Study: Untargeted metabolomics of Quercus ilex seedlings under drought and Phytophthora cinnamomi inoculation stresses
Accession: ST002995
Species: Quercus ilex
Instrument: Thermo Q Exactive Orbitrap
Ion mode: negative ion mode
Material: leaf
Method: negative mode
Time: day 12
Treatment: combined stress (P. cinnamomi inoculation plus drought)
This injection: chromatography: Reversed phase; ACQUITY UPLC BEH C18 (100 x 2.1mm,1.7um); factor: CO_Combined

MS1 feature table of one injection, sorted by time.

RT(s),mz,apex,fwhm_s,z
794,302.8653,7.6e5,7,-
794,115.9961,7.6e5,6,-
795,226.9275,8.2e6,15,1
795,346.8860,1.5e6,14,-
795,248.9655,8.0e5,3,-
795,91.0036,2.8e6,7,-
795,297.1528,9.9e5,5,-
795,166.9936,3.4e6,10,-
795,154.9736,2.7e6,7,-
795,250.8939,1.2e6,9,-
795,266.9188,1.1e6,4,-
796,248.0798,5.3e6,4,2
796,278.8987,3.1e6,10,-
796,197.9631,7.7e6,7,1
796,260.8880,8.7e5,9,-
796,164.9271,4.4e6,5,-
796,238.8805,8.4e5,6,-
797,246.8522,3.4e6,2,-
797,112.4167,1.7e6,3,-
797,213.9107,8.3e5,5,-
797,252.8450,7.5e5,3,-
797,212.9107,9.5e6,5,-
797,248.8492,3.8e6,2,1
797,113.5561,2.6e6,5,-
797,112.4177,2.4e6,4,-
797,146.9659,1.9e6,6,-
797,191.9461,1.7e6,5,-
797,166.9242,1.2e6,4,-
797,292.9052,1.2e6,3,-
797,309.9011,1.1e6,2,-
797,232.9146,1.0e6,3,-
797,136.8915,7.0e6,3,-
797,174.8288,6.9e6,2,-
797,135.8946,2.9e6,2,-
797,176.8261,2.5e6,2,-
797,113.5544,2.3e6,1,-
797,132.9000,1.3e6,3,-
797,240.9336,1.2e6,5,-
797,396.9551,1.2e6,2,-
797,233.8818,1.0e6,3,-
797,137.8917,9.1e5,3,-
798,231.8845,3.2e6,2,-
798,157.8626,1.1e6,2,-
798,257.8189,1.0e6,3,-
798,262.7688,9.5e5,3,-
798,260.7717,9.1e5,2,-
798,167.8366,8.3e5,2,-
798,350.8930,7.7e5,3,-
798,155.8655,6.7e6,2,-
798,102.9566,1.9e6,5,-
798,178.9630,1.7e6,4,-
798,216.8986,1.6e6,5,-
798,305.0487,1.5e6,5,-
798,154.8985,1.4e6,3,-
798,154.8686,1.2e6,2,-
798,293.7827,9.1e5,2,-
798,156.8953,7.5e5,2,-
798,230.9046,7.5e5,3,-
798,201.8019,7.8e6,1,-
798,125.0007,6.4e6,4,-
798,230.9344,5.2e6,3,-
798,246.9504,3.8e6,3,-
798,193.8154,3.7e6,1,-
798,160.8417,2.9e6,2,-
798,244.9404,2.8e6,2,-
798,162.8389,2.5e6,2,-
798,181.9471,2.4e6,3,-
798,156.9250,2.1e6,4,-
798,208.9524,1.9e6,2,-
798,111.9750,1.8e6,2,-
798,205.8394,1.3e6,2,-
798,79.9571,1.2e6,3,-
798,119.9465,1.2e6,2,-
798,175.9811,1.1e6,2,-
798,181.9174,1.1e6,2,-
798,207.8366,1.1e6,2,-
798,172.8423,1.0e6,1,-
798,92.9279,9.9e5,3,-
798,328.9114,9.7e5,3,-
798,126.9050,8.9e5,4,-
798,222.8296,8.8e5,2,-
798,257.8111,8.6e5,2,-
798,232.8332,8.6e5,3,-
798,94.9250,8.2e5,2,-
798,108.9965,8.1e5,3,-
799,154.9281,7.4e6,3,-
799,132.9463,2.9e6,3,-
799,277.8210,2.9e6,2,-
799,113.5578,2.4e6,3,-
799,113.5595,1.1e6,2,-
799,126.9529,1.0e6,4,-
799,287.0381,1.0e6,4,-
799,188.8658,8.6e5,3,-
799,268.8699,7.7e5,4,-
799,104.9538,7.6e5,6,-
799,351.8429,2.0e6,3,-
799,113.5704,1.5e6,4,-
799,353.8398,1.4e6,3,-
799,112.4040,1.3e6,6,-
799,274.8869,1.1e6,3,-
799,330.9211,1.2e6,3,-
799,123.0120,8.7e5,4,-
800,112.4191,2.5e6,3,-
800,384.9349,2.3e6,2,-
800,382.9396,2.1e6,2,-
800,425.9090,1.2e6,2,-
800,310.9307,9.8e5,2,-
800,158.9909,8.9e5,6,-
800,113.5718,7.9e5,6,-
800,421.9140,7.6e5,2,-
800,293.0489,2.1e6,4,-
800,112.4203,1.9e6,3,-
800,398.8574,7.7e5,8,-
800,161.0454,4.3e6,2,-
800,91.0036,3.2e6,2,-
800,212.9386,1.2e6,10,-
800,302.8654,8.1e5,6,-
800,316.8534,7.8e5,12,-
801,336.8871,2.3e6,16,-
801,117.9286,2.1e6,40,-
801,178.9777,1.7e6,10,-
801,248.9093,1.6e6,5,-
801,184.9437,8.3e5,10,-
801,284.9158,2.6e6,14,-
802,278.8987,2.5e6,10,-
802,330.8701,1.2e6,11,-
802,232.9022,9.0e5,15,-
802,91.0036,3.4e6,1,-
802,270.8892,7.6e5,14,-
803,98.9738,1.7e6,77,-
803,110.9853,1.3e6,6,-
803,132.8678,1.4e6,11,-
803,434.8643,1.1e6,20,-
803,184.9570,8.0e5,10,-
803,198.9178,2.8e6,37,-
803,96.9601,1.6e6,3,-
803,250.9440,8.2e5,9,-
804,91.0036,3.7e6,2,-
804,227.9127,1.4e6,16,-
805,113.9888,7.3e6,3,-
805,221.9467,6.1e6,16,1
805,101.0243,1.5e6,7,-
805,220.0542,1.2e6,26,-
805,110.9852,1.1e6,14,-
806,112.9814,2.2e6,3,-
807,100.9335,3.3e6,2,-
807,89.0244,1.5e6,8,-
807,277.0328,8.5e5,32,-
807,112.9822,2.1e6,3,-
807,367.8165,7.5e5,28,-
808,173.0454,1.3e6,28,-
808,100.9335,2.9e6,6,-
808,315.8449,2.0e6,31,-
808,465.7941,1.2e6,35,-
808,125.0243,5.7e6,10,-
808,247.8578,5.2e6,42,-
808,109.0294,1.6e6,11,-
809,101.0243,1.4e6,5,-
809,239.0771,1.3e6,46,1
810,96.9603,6.1e6,3,-
810,125.0243,4.9e6,3,-
810,147.0298,8.5e5,58,-
811,89.0244,1.7e6,7,-
812,345.8346,2.0e6,33,-
812,96.9663,1.1e6,7,-
812,112.9816,2.0e6,5,-
813,391.8402,9.1e5,45,-
814,145.9307,2.1e6,45,-
814,443.8121,1.6e6,40,-
814,358.8195,9.4e5,33,1
814,125.0243,5.6e6,3,-
815,109.0294,1.8e6,40,-
815,89.0244,1.6e6,8,-
815,101.0243,1.2e6,7,-
816,112.9816,2.3e6,6,-
816,100.9335,2.2e6,5,-
816,137.0243,1.4e6,43,-
817,113.9887,6.9e6,4,-
817,112.9816,2.0e6,9,-
819,125.0242,5.5e6,2,-
820,125.0242,4.5e6,2,-
820,100.9335,2.1e6,2,-
820,101.0243,1.1e6,8,-
822,100.9335,1.9e6,5,-
822,125.0243,5.0e6,2,-
822,112.9822,2.2e6,3,-
824,89.0244,1.5e6,3,-
825,125.0243,4.4e6,3,-
826,100.9335,2.2e6,4,-
826,112.9817,2.2e6,8,-
827,113.9887,7.0e6,3,-
827,89.0244,1.5e6,9,-
827,125.0242,4.2e6,2,-
828,113.9887,6.7e6,2,-
828,101.0243,9.5e5,5,-
828,241.8831,9.2e5,63,-
829,125.0243,3.9e6,2,-
829,98.9558,1.1e6,42,-
831,113.9888,6.3e6,2,-
832,125.0243,4.5e6,3,-
832,89.0245,1.5e6,4,-
832,101.0243,1.0e6,3,-
834,125.0243,4.2e6,3,-
836,194.9371,2.4e6,53,-
837,314.8957,7.4e5,54,-
839,125.0242,4.5e6,1,-
839,100.9335,2.5e6,4,-
839,101.0243,9.3e5,15,-
841,125.0243,3.7e6,4,-
842,89.0244,1.4e6,5,-
843,89.0244,1.4e6,14,-
844,125.0242,3.7e6,2,-
846,125.0243,3.5e6,4,-
846,100.9335,2.2e6,5,-
849,113.9887,5.9e6,2,-
850,125.0243,3.9e6,3,-
850,112.9816,2.0e6,14,-
851,100.9335,2.3e6,2,-
852,100.9335,2.4e6,3,-
852,75.0087,8.1e5,51,-
853,125.0242,4.2e6,2,-
853,153.0192,3.0e6,63,-
855,125.0243,3.6e6,2,-
856,100.9335,2.0e6,2,-
858,109.0294,9.8e5,4,-
858,125.0243,3.8e6,7,-
858,112.9817,2.0e6,4,-
858,137.0243,1.4e6,19,-
859,100.9335,2.2e6,3,-
859,109.0293,1.1e6,1,-
859,113.9887,6.1e6,5,-
860,109.0293,1.0e6,2,-
860,112.9816,2.0e6,7,-
862,101.0243,8.1e5,7,-
864,100.9335,2.4e6,6,-
865,75.0087,7.8e5,15,-
865,91.0036,6.7e6,77,-
865,137.0243,1.5e6,7,-
866,100.9335,2.4e6,4,-
867,78.9590,9.4e6,2,-
867,112.9817,2.1e6,14,-
870,78.9590,9.2e6,7,-
870,100.9335,2.3e6,3,-
871,125.0243,3.5e6,8,-
871,117.9286,1.7e6,45,-
871,75.0087,8.2e5,3,-
872,100.9335,2.2e6,2,-
874,100.9335,2.2e6,4,-
874,89.0245,1.0e6,3,-
876,113.9887,6.6e6,17,-
876,125.0243,3.5e6,2,-
877,137.0243,1.2e6,10,-
877,109.0294,9.3e5,9,-
877,75.0087,8.3e5,19,-
879,78.9589,7.5e6,1,-
880,100.9335,2.1e6,4,-
880,117.9286,1.7e6,3,-
880,89.0244,1.2e6,4,-
882,100.9335,2.3e6,4,-
882,117.9286,1.8e6,8,-
883,125.0243,3.6e6,6,-
883,134.8946,1.1e6,45,-
884,78.9590,8.6e6,3,-
885,89.0244,1.3e6,16,-
885,137.0243,1.2e6,2,-
886,112.9818,2.1e6,8,-
886,125.0243,3.1e6,3,-
886,100.9335,2.1e6,4,-
887,78.9590,8.0e6,2,-
888,125.0243,3.2e6,4,-
888,112.9813,2.1e6,4,-
890,100.9335,2.2e6,2,-
892,125.0243,3.0e6,4,-
892,137.0243,1.2e6,7,-
893,112.9817,1.9e6,4,-
893,78.9590,7.9e6,2,-
894,100.9335,2.2e6,4,-
895,117.9286,1.8e6,5,-
896,125.0243,3.2e6,4,-
897,78.9590,8.2e6,3,-
897,112.9816,1.9e6,7,-
